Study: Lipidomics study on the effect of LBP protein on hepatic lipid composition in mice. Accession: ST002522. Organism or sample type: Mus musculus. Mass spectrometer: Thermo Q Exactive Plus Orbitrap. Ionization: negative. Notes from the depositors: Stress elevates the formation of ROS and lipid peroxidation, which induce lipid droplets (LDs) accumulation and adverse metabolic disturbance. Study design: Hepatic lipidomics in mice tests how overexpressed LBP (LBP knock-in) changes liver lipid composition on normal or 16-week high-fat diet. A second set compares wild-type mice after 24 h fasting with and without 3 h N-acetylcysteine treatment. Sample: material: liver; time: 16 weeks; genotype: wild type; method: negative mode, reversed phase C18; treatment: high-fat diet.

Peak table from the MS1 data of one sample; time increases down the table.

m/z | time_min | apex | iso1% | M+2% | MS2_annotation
848.5399 | 7.65 | 4.0e5 | 56 | 71 | PC 38:7, C46H78NO8P [M+HCOO]-
771.5135 | 7.70 | 8.1e5 | 45 | 11 |
806.4932 | 7.74 | 2.2e6 | 52 | 14 | PS 38:6, C44H74NO10P [M-H]-
828.4750 | 7.77 | 5.2e5 | 46 | 16 |
896.4616 | 7.77 | 3.6e5 | 48 | 18 |
798.5249 | 7.83 | 3.0e5 | 50 | - | PC 34:4, C42H76NO8P [M+HCOO]-
915.4723 | 7.88 | 4.0e5 | 54 | - |
977.4634 | 7.88 | 3.1e5 | - | - |
857.5130 | 7.90 | 3.2e7 | 50 | 14 |
925.5005 | 7.90 | 4.3e6 | 50 | 14 |
993.4875 | 7.90 | 1.7e6 | 56 | 16 |
1061.4749 | 7.90 | 9.4e5 | 47 | 20 |
987.4713 | 7.90 | 4.8e5 | 43 | - |
1129.4600 | 7.90 | 4.6e5 | 46 | - |
1055.4575 | 7.90 | 4.2e5 | 63 | - |
214.3783 | 7.90 | 3.9e5 | - | - |
874.5548 | 7.93 | 1.3e6 | 60 | 20 |
942.5422 | 7.93 | 3.2e5 | 53 | - |
824.5399 | 7.97 | 9.8e5 | 57 | 18 | PC 36:5, C44H78NO8P [M+HCOO]-
760.4870 | 7.97 | 4.6e5 | 49 | - | PE 38:7, C43H72NO8P [M-H]-
821.5290 | 7.97 | 2.8e5 | - | - | C46H78O10P-
883.5286 | 7.99 | 9.8e6 | 53 | 16 |
951.5163 | 7.99 | 1.4e6 | 52 | 18 |
1019.5036 | 7.99 | 5.9e5 | 48 | 14 |
848.5393 | 8.02 | 4.3e5 | 39 | - |
774.5242 | 8.04 | 5.8e5 | 48 | - | PC 32:2, C40H76NO8P [M+HCOO]-
833.5137 | 8.06 | 8.8e6 | 46 | 15 |
782.4931 | 8.06 | 3.0e6 | 50 | 13 | PS 36:4, C42H74NO10P [M-H]-
901.5007 | 8.06 | 1.3e6 | 53 | 12 | C44H79NaO15P-
804.4752 | 8.06 | 5.3e5 | 52 | - | C42H72NNaO10P-
969.4872 | 8.06 | 5.0e5 | 57 | 21 |
872.4618 | 8.06 | 3.8e5 | 52 | 22 |
1037.4750 | 8.06 | 3.6e5 | 45 | - |
852.5557 | 8.09 | 2.4e6 | 52 | 15 |
694.4257 | 8.09 | 9.6e5 | 33 | - | C34H65NO11P-
664.4157 | 8.09 | 9.4e5 | 38 | 9 |
920.5431 | 8.09 | 7.8e5 | 39 | 15 |
988.5308 | 8.09 | 3.8e5 | 43 | - |
859.5290 | 8.18 | 2.3e6 | 50 | 15 |
800.5402 | 8.18 | 1.8e6 | 49 | 14 | PC 34:3, C42H78NO8P [M+HCOO]-
868.5265 | 8.18 | 3.6e5 | 61 | 21 | C44H80NNaO12P-
927.5170 | 8.18 | 3.5e5 | - | - |
808.5083 | 8.18 | 3.4e5 | 48 | 19 | PS 38:5, C44H76NO10P [M-H]-
850.5552 | 8.21 | 6.3e6 | 49 | - | PC 38:6, C46H80NO8P [M+HCOO]-
918.5426 | 8.21 | 1.4e6 | 50 | - | C48H82NNaO12P-
986.5299 | 8.21 | 6.2e5 | 48 | - |
786.5032 | 8.21 | 5.1e5 | 56 | - | PE 40:8, C45H74NO8P [M-H]-
733.5460 | 8.21 | 3.9e5 | 51 | - | SM 33:1;O2, C38H77N2O6P [M+HCOO]-
1054.5177 | 8.21 | 2.9e5 | 59 | - |
824.5404 | 8.25 | 9.4e5 | 51 | - | PC 36:5, C44H78NO8P [M+HCOO]-
736.4880 | 8.30 | 6.7e5 | 50 | - |
760.4877 | 8.32 | 3.2e5 | 55 | 27 |
602.4789 | 8.34 | 4.0e5 | 36 | - |
859.5290 | 8.37 | 3.4e6 | 48 | 13 |
852.5559 | 8.37 | 2.1e6 | 51 | 15 |
745.4988 | 8.37 | 1.9e6 | 49 | 11 |
694.4258 | 8.37 | 1.4e6 | 39 | 7 | C34H65NO11P-
664.4156 | 8.37 | 1.3e6 | 35 | 7 |
920.5432 | 8.37 | 7.2e5 | 59 | 16 |
927.5164 | 8.37 | 5.5e5 | 51 | - |
813.4855 | 8.37 | 4.0e5 | 39 | - |
988.5304 | 8.37 | 3.7e5 | 50 | - |
826.5558 | 8.41 | 4.6e6 | 50 | 14 |
894.5427 | 8.41 | 1.1e6 | 55 | 13 |
962.5297 | 8.41 | 4.6e5 | 52 | 22 |
871.5291 | 8.48 | 1.6e6 | 50 | 15 |
885.5452 | 8.48 | 7.6e5 | 51 | 16 | PI 38:4, C47H83O13P [M-H]-
248.9586 | 8.48 | 6.5e5 | - | - |
876.5711 | 8.50 | 3.1e5 | 58 | 89 | PC 40:7, C48H82NO8P [M+HCOO]-
712.4881 | 8.50 | 3.0e5 | 47 | - | PE 34:3, C39H72NO8P [M-H]-
762.5036 | 8.53 | 1.2e6 | 51 | 14 |
384.9327 | 8.53 | 5.0e5 | - | - |
830.4908 | 8.53 | 3.9e5 | 51 | - |
773.5293 | 8.55 | 8.9e5 | 47 | 16 | C42H79O10P [M-H]-
452.9197 | 8.55 | 4.3e5 | - | - |
520.9065 | 8.55 | 2.9e5 | - | - |
868.5268 | 8.60 | 7.2e5 | 40 | - |
800.5403 | 8.62 | 2.7e6 | 50 | 14 | PC 34:3, C42H78NO8P [M+HCOO]-
936.5145 | 8.62 | 3.3e5 | 52 | - |
788.5406 | 8.64 | 4.0e5 | 57 | - | PC 33:2, C41H78NO8P [M+HCOO]-
902.5177 | 8.69 | 4.5e5 | 44 | - |
1116.4859 | 8.69 | 3.2e5 | - | - |
850.5548 | 8.71 | 5.2e7 | 52 | 17 | PC 38:6, C46H80NO8P [M+HCOO]-
918.5423 | 8.71 | 7.8e6 | 52 | 19 | C48H82NNaO12P-
986.5296 | 8.71 | 2.6e6 | 54 | 16 |
840.5264 | 8.71 | 9.3e5 | 44 | 40 |
206.9707 | 8.71 | 9.2e5 | - | - |
1656.1108 | 8.71 | 7.4e5 | 87 | 47 |
980.5124 | 8.71 | 6.3e5 | 57 | 23 |
212.6387 | 8.71 | 6.1e5 | - | - |
908.5135 | 8.71 | 5.2e5 | - | - |
1048.5003 | 8.71 | 4.9e5 | 57 | - |
996.4858 | 8.71 | 4.0e5 | 64 | 39 |
212.8895 | 8.71 | 3.2e5 | - | - |
1724.0977 | 8.71 | 3.0e5 | 97 | - |
909.5464 | 8.74 | 2.6e6 | 52 | 18 | PI 40:6, C49H83O13P [M-H]-
1054.5165 | 8.74 | 8.4e5 | 61 | 23 |
859.5281 | 8.74 | 5.3e5 | 34 | - | PI 36:3, C45H81O13P [M-H]-
738.5031 | 8.74 | 5.2e5 | 58 | - | PE 36:4, C41H74NO8P [M-H]-
1064.4716 | 8.74 | 3.0e5 | 65 | - |
301.5382 | 8.74 | 3.0e5 | - | - |
1122.5025 | 8.74 | 3.0e5 | 65 | 31 |
876.5706 | 8.81 | 5.4e6 | 53 | 19 | PC 40:7, C48H82NO8P [M+HCOO]-
944.5577 | 8.81 | 1.1e6 | 59 | 23 | C50H84NNaO12P-
1012.5454 | 8.81 | 5.0e5 | 56 | - |
747.5612 | 8.85 | 1.3e7 | 46 | 12 |
815.5486 | 8.85 | 3.2e6 | 45 | 13 |
883.5349 | 8.85 | 1.4e6 | 43 | - |
951.5226 | 8.85 | 6.5e5 | 46 | - |
737.5324 | 8.85 | 5.3e5 | 42 | - |
750.5240 | 8.85 | 3.7e5 | 46 | - |
1019.5090 | 8.85 | 3.2e5 | 51 | - |
877.5198 | 8.85 | 3.0e5 | - | - |
834.5243 | 8.90 | 7.9e6 | 66 | 23 | PS 40:6, C46H78NO10P [M-H]-
856.5057 | 8.90 | 1.8e6 | 53 | 19 | C46H76NNaO10P-
992.4805 | 8.90 | 5.4e5 | 54 | 19 |
924.4934 | 8.92 | 1.1e6 | 52 | 18 |
316.9454 | 8.92 | 5.4e5 | - | - |
378.9155 | 8.92 | 4.7e5 | - | - |
903.5165 | 8.92 | 3.5e5 | - | - |
902.5113 | 8.92 | 3.4e5 | - | - |
452.9195 | 8.92 | 3.3e5 | 11 | - |
446.9026 | 8.92 | 3.1e5 | - | - |
1060.4667 | 8.92 | 2.8e5 | 52 | - |
316.7365 | 8.97 | 9.6e5 | - | - |
844.5266 | 8.97 | 6.2e5 | - | - |
318.7349 | 8.97 | 4.1e5 | - | - |
776.5401 | 8.99 | 4.3e6 | 46 | 12 |
1021.5195 | 8.99 | 1.4e6 | 54 | 19 |
898.4772 | 8.99 | 5.5e5 | - | - |
1089.5047 | 8.99 | 4.7e5 | - | - |
953.5317 | 9.01 | 5.4e6 | 57 | 20 |
830.4903 | 9.01 | 2.1e6 | 44 | - | C44H74NNaO10P-
1015.5016 | 9.01 | 5.5e5 | - | - |
983.5120 | 9.01 | 4.9e5 | - | - |
985.4681 | 9.01 | 4.8e5 | 49 | - |
885.5438 | 9.04 | 2.0e8 | 51 | 16 |
826.5553 | 9.04 | 4.6e7 | 49 | 14 |
762.5029 | 9.04 | 2.6e7 | 47 | 13 |
221.3859 | 9.04 | 2.4e6 | 15 | - |
231.9296 | 9.04 | 1.5e6 | - | - |
1772.0932 | 9.04 | 1.3e6 | 97 | 53 |
221.6368 | 9.04 | 1.2e6 | - | - |
221.3929 | 9.04 | 9.5e5 | - | - |
301.5441 | 9.04 | 6.6e5 | - | - |
206.6388 | 9.04 | 5.2e5 | - | - |
221.6436 | 9.04 | 5.1e5 | - | - |
816.5267 | 9.04 | 4.9e5 | - | - |
206.8900 | 9.04 | 3.1e5 | - | - |
1667.1004 | 9.06 | 1.2e6 | 110 | 54 |
301.5368 | 9.06 | 5.7e5 | - | - |
1735.0881 | 9.06 | 3.3e5 | 93 | - |
255.2309 | 9.06 | 3.1e5 | - | - |
1083.4858 | 9.06 | 3.0e5 | - | - |
362.8728 | 9.06 | 2.8e5 | - | - |
894.5420 | 9.08 | 3.1e6 | 47 | 16 |
911.5608 | 9.08 | 1.1e6 | - | - | PI 40:5, C49H85O13P [M-H]-
485.3447 | 9.08 | 3.3e5 | - | - |
962.5302 | 9.11 | 6.9e5 | 52 | - |
943.5022 | 9.11 | 3.0e5 | - | - |
788.5187 | 9.13 | 1.0e7 | 50 | 12 |
256.9531 | 9.13 | 6.8e5 | - | - |
852.5707 | 9.15 | 1.1e7 | 52 | 17 | PC 38:5, C46H82NO8P [M+HCOO]-
920.5578 | 9.15 | 2.1e6 | 52 | - | C48H84NNaO12P-
856.5057 | 9.15 | 1.6e6 | 52 | 16 |
988.5456 | 9.15 | 8.4e5 | - | - |
924.4926 | 9.15 | 6.2e5 | - | - |
248.9586 | 9.15 | 3.0e5 | - | - |
815.5007 | 9.18 | 6.2e5 | - | - |
861.5446 | 9.20 | 8.1e6 | 52 | 15 |
747.5137 | 9.20 | 4.5e6 | 41 | 13 | PG 34:1, C40H77O10P [M-H]-
929.5342 | 9.20 | 5.5e5 | 45 | - |
878.5108 | 9.20 | 5.1e5 | 50 | - |
810.5237 | 9.22 | 1.5e7 | 48 | 16 |
884.4596 | 9.22 | 2.9e5 | - | - |
802.5553 | 9.25 | 8.9e7 | 48 | 13 |
870.5421 | 9.25 | 8.4e6 | 50 | 15 |
1560.1113 | 9.25 | 1.9e6 | 90 | 50 |
792.5262 | 9.25 | 1.0e6 | 51 | 69 |
200.6387 | 9.25 | 1.0e6 | 13 | - |
948.4859 | 9.25 | 6.7e5 | 34 | - |
932.5128 | 9.25 | 6.5e5 | 49 | 24 |
742.5336 | 9.25 | 6.4e5 | 45 | - |
1628.0972 | 9.25 | 6.1e5 | 88 | 43 |
880.5862 | 9.25 | 5.9e5 | 33 | - |
200.8895 | 9.25 | 4.8e5 | - | - |
200.6447 | 9.25 | 4.4e5 | 29 | - |
1568.0793 | 9.25 | 4.4e5 | 79 | - |
1000.4986 | 9.25 | 4.2e5 | 54 | - |
819.5441 | 9.25 | 3.8e5 | - | - |
854.5176 | 9.27 | 5.2e5 | 43 | - |
860.5136 | 9.27 | 4.5e5 | - | - |
938.5297 | 9.29 | 2.1e6 | 47 | 16 |
1006.5169 | 9.29 | 7.3e5 | 58 | 22 |
864.5702 | 9.31 | 3.4e5 | - | - | PC 39:6, C47H82NO8P [M+HCOO]-
828.5709 | 9.34 | 1.1e7 | 52 | 13 |
896.5576 | 9.34 | 2.2e6 | 45 | 16 |
964.5451 | 9.34 | 8.3e5 | 57 | - |
749.5763 | 9.34 | 7.0e5 | 51 | - | SM 34:0;O2, C39H81N2O6P [M+HCOO]-
744.5579 | 9.34 | 5.3e5 | 45 | - | C41H78NO10-
